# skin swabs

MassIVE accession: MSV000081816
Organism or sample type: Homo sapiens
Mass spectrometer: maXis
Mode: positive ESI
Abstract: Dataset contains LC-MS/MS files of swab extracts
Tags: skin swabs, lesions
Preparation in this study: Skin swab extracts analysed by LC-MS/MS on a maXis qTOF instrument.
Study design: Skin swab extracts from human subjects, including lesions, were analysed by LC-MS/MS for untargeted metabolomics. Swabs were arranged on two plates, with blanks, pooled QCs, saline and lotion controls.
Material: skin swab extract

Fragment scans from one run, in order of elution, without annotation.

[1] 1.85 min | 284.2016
idx  mass/charge  rel. int.
1  239.1531  999
2  221.1004  147
3  133.0875  120
4  240.1467  100
5  188.0713  99
6  183.2173  96
7  228.1221  90
8  242.2871  90
9  147.0631  82
10  177.1123  81
11  246.9733  81
12  162.0963  80
13  89.0584  75
14  85.1045  71
15  221.1416  63
16  241.1569  56
17  229.1509  54

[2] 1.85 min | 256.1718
idx  mass/charge  rel. int.
1  239.1510  999
2  133.0837  205
3  240.1531  167
4  195.9118  97
5  177.1076  79
6  214.1782  76
7  97.0654  71
8  214.1290  70
9  222.0867  61
10  196.1246  48
11  241.1577  48
12  151.0997  38

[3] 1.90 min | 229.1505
idx  mass/charge  rel. int.
1  116.0708  999
2  219.1414  633
3  186.9579  535
4  158.9690  355

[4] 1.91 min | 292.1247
idx  mass/charge  rel. int.
1  188.0711  999
2  129.0683  338
3  146.0580  320
4  211.1221  297
5  279.1415  297
6  172.0895  245
7  245.0914  221
8  274.1151  215
9  247.1238  207
10  277.1501  207
11  185.1657  201
12  174.0939  195
13  136.0725  192
14  187.1041  192
15  205.0906  169
16  239.1266  166
17  199.0946  160
18  235.2475  79
19  183.1714  32

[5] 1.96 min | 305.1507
idx  mass/charge  rel. int.
1  303.1432  999
2  198.0925  953
3  177.1651  888
4  215.0090  787
5  200.1802  758
6  107.0622  712
7  265.1615  685
8  211.1074  648
9  228.1267  638
10  259.2369  500
11  167.1087  472

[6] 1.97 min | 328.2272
idx  mass/charge  rel. int.
1  283.1752  999
2  133.0852  229
3  187.1426  150
4  284.1781  121
5  247.1182  118
6  178.1171  117
7  159.0986  113
8  283.2089  111
9  102.0555  105
10  310.2552  91
11  151.1308  80
12  301.1542  75
13  305.1400  74
14  177.1094  72
15  304.1741  72
16  310.2004  70
17  240.1424  48
18  256.7147  34

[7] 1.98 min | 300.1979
idx  mass/charge  rel. int.
1  283.1759  999
2  284.1763  160
3  252.1053  108
4  116.0835  100
5  181.0757  95
6  136.0782  92
7  231.1016  85
8  120.0824  79
9  227.1793  72
10  168.0908  71
11  281.0547  71
12  241.1561  70
13  168.0664  69
14  133.0835  68
15  131.0744  64
16  150.1258  64
17  248.1092  62
18  257.2632  62
19  177.1148  58
20  273.1121  48
21  263.0404  45
22  185.9880  44

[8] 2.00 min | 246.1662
idx  mass/charge  rel. int.
1  246.1689  999
2  187.0983  151
3  85.0314  126
4  105.0576  67
5  86.0984  65
6  219.1323  54
7  150.1286  46
8  229.1200  40
9  173.1275  21

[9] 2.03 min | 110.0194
idx  mass/charge  rel. int.
1  98.5136  999
2  89.5071  416
3  99.0166  302
4  110.0204  297

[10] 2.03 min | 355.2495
idx  mass/charge  rel. int.
1  150.1293  999
2  151.1330  419
3  310.1816  293
4  116.0788  234
5  227.1081  158
6  119.0769  151
7  261.1288  146
8  199.0781  145
9  84.0938  133
10  282.1891  126
11  224.0356  123
12  215.9848  119
13  324.9291  119
14  246.1585  114
15  197.0916  113
16  292.1534  108
17  329.2344  106
18  150.1556  104
19  187.1049  103
20  206.1371  103
21  336.0954  103
22  292.1788  99

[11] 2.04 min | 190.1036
idx  mass/charge  rel. int.
1  144.1002  999
2  172.1011  125
3  145.1048  75
4  167.9800  64
5  118.0902  63
6  172.0439  56
7  131.9281  41
8  139.9841  41
9  113.9649  40

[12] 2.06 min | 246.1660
idx  mass/charge  rel. int.
1  187.1037  999
2  86.1051  618
3  153.0601  437
4  129.1017  348
5  188.1077  315
6  144.1076  259
7  199.1815  255
8  211.1166  233
9  132.0349  222
10  132.0871  218
11  187.0718  211
12  138.8460  196
13  180.1043  178
14  228.1688  170
15  233.2533  52

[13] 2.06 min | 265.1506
idx  mass/charge  rel. int.
1  265.1525  999
2  120.0815  841
3  121.0819  172
4  166.1022  144
5  152.1118  142
6  235.1289  139
7  219.1513  123
8  118.0842  107
9  104.0588  105
10  103.0558  99
11  211.1168  96
12  127.0821  92
13  227.0645  92
14  250.1142  74

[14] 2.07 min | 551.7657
idx  mass/charge  rel. int.
1  550.2136  999
2  201.0941  721
3  526.9868  681
4  267.0022  659
5  269.1021  653
6  359.1966  647
7  187.1453  591
8  205.0979  574
9  145.0628  562
10  215.1430  562
11  156.9826  539
12  540.2718  528
13  203.1064  517
14  549.9475  511
15  120.0692  505
16  366.1799  505
17  160.0440  477
18  371.1533  460
19  503.7803  460
20  103.0557  454
21  156.0813  437
22  527.4944  437

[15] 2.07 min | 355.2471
idx  mass/charge  rel. int.
1  150.1307  999
2  310.1829  668
3  116.0725  441
4  167.0844  368
5  160.0995  323
6  311.2155  320
7  136.0815  280
8  304.2405  269
9  228.1440  260
10  282.1843  258
11  239.1437  246
12  245.1897  238
13  190.1044  204
14  143.0893  195
15  325.2424  192
16  326.2044  192
17  270.1518  190
18  227.1113  184
19  120.0763  178
20  288.0757  170
21  292.1747  170
22  154.8477  164

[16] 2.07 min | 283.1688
idx  mass/charge  rel. int.
1  89.0599  999
2  177.1133  444
3  239.1487  399
4  169.0890  266
5  153.1266  181
6  211.0946  158

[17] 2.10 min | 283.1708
idx  mass/charge  rel. int.
1  177.1129  999
2  89.0641  867
3  133.0826  849
4  267.1231  421
5  178.1423  320
6  129.1013  296
7  223.1450  251
8  239.1524  77
9  151.8214  63
10  243.1934  59

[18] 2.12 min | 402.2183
idx  mass/charge  rel. int.
1  212.0932  999
2  176.1400  375
3  270.1522  341
4  86.0972  339
5  372.8390  325
6  327.7132  316
7  397.7048  305
8  332.6932  294
9  385.2067  291
10  355.2374  286
11  171.0958  278
12  400.2380  275
13  143.1163  247
14  397.9415  241
15  400.4012  241
16  129.1003  236
17  230.9357  233
18  400.1822  233
19  373.9641  219
20  231.0917  200
21  384.2257  189
22  228.1343  186

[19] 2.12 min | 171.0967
idx  mass/charge  rel. int.
1  171.0994  999
2  144.1064  154
3  130.0347  133

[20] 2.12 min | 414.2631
idx  mass/charge  rel. int.
1  281.0978  999
2  228.1198  590
3  264.0787  530
4  243.0947  502
5  264.1870  449
6  175.1181  413
7  404.1909  392
8  302.1522  388
9  252.1126  376
10  142.9940  368
11  402.6882  364
12  281.1321  352
13  349.6906  348
14  286.1631  336
15  409.1361  336
16  288.1452  332
17  406.7167  332
18  237.1359  319
19  299.1745  315
20  394.2024  312
21  162.0432  308
22  254.1224  291

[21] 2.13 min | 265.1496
idx  mass/charge  rel. int.
1  166.0834  999
2  120.0789  633
3  216.1476  330
4  156.0797  296
5  86.0651  283
6  186.1054  283
7  118.0902  256
8  233.1300  243
9  210.0965  240
10  149.0570  233
11  263.1359  226
12  247.8212  196
13  80.9823  63

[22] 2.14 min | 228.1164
idx  mass/charge  rel. int.
1  228.1181  999
2  186.9565  120
3  209.2006  98
4  196.0920  97
5  171.8060  23

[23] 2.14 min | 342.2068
idx  mass/charge  rel. int.
1  297.1560  999
2  342.2103  992
3  175.0954  339
4  163.1007  291
5  133.0883  270
6  250.1768  258
7  273.1519  256
8  282.0046  240
9  110.0723  221
10  340.1917  208
11  164.0783  205
12  298.1571  198
13  197.1271  196
14  127.0875  187
15  289.1499  187
16  297.1260  187
17  157.0831  182
18  220.1242  178
19  263.1474  168
20  279.9843  164
21  165.1026  148
22  270.1960  145

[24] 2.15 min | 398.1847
idx  mass/charge  rel. int.
1  398.1901  999
2  231.0985  382
3  282.1634  258
4  352.1870  254
5  184.1098  223
6  203.1092  215
7  396.2178  204
8  354.2026  195
9  170.0888  191
10  370.9388  189
11  185.1732  185
12  291.1409  183
13  197.1304  181
14  134.0461  176
15  372.6858  176
16  355.2228  170
17  338.2093  168
18  140.0705  166
19  161.0977  166
20  141.0804  159
21  396.1808  157
22  263.1733  152

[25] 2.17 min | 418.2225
idx  mass/charge  rel. int.
1  106.0509  999
2  129.1065  323
3  86.1002  260
4  416.2498  183
5  413.8096  175
6  356.1439  167
7  306.1653  161
8  356.6993  159
9  268.1817  158
10  401.4010  149
11  102.0585  148
12  240.1379  146
13  416.1955  145
14  204.9678  140
15  409.2252  140
16  382.2087  139
17  215.1034  137
18  201.1029  136
19  173.1220  129
20  159.0930  126
21  216.0993  126
22  156.0639  120

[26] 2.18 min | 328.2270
idx  mass/charge  rel. int.
1  283.1766  999
2  284.1772  180
3  133.0856  132
4  116.0763  61
5  297.1534  47
6  120.0873  44
7  280.1682  42
8  311.1884  41
9  191.0889  39
10  89.0606  31

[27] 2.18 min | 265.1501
idx  mass/charge  rel. int.
1  265.1540  999
2  166.0856  231
3  120.0796  116
4  116.0710  62
5  237.1593  61
6  89.0525  53
7  263.1340  45
8  260.9579  43
9  131.0481  40
10  130.0515  39
11  247.1518  39
12  121.0844  34
13  207.1126  26
14  241.1068  25
15  263.1801  22
16  237.1279  22
17  167.8719  7

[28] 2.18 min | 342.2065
idx  mass/charge  rel. int.
1  297.1554  999
2  103.0398  400
3  298.1546  249
4  279.1475  178
5  299.1569  135
6  105.0430  96
7  251.1431  89
8  217.9980  81
9  207.1170  80
10  136.1187  79
11  169.1332  77
12  159.0928  75
13  129.1026  72
14  177.1170  72
15  110.0712  70
16  220.1056  67
17  195.1199  65
18  292.1624  61
19  243.1425  59
20  318.0462  53
21  267.1120  50
22  245.0791  48

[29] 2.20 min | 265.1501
idx  mass/charge  rel. int.
1  166.0869  999
2  121.0856  349
3  219.1505  220
4  263.1446  158
5  120.0843  123
6  195.9676  95
7  256.0452  78
8  120.0665  77
9  241.0906  70
10  224.0943  65
11  195.0845  57
12  220.1504  56
13  139.0382  55
14  253.1684  53
15  167.0868  47
16  116.0702  42
17  247.2355  41
18  97.1031  38
19  247.1373  33
20  166.1302  33

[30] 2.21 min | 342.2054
idx  mass/charge  rel. int.
1  327.2011  999
2  297.1560  646
3  89.0610  538
4  120.0517  388
5  83.0503  303
6  235.1256  300
7  281.1371  288
8  339.1885  288
9  185.1343  282
10  199.0990  264
11  340.1882  264
12  110.0669  261
13  207.0937  244
14  121.0887  235
15  283.1706  235
16  131.0688  226
17  259.1410  217
18  227.0551  212
19  323.1677  197
20  256.1812  194
21  177.1126  182
22  232.1353  182
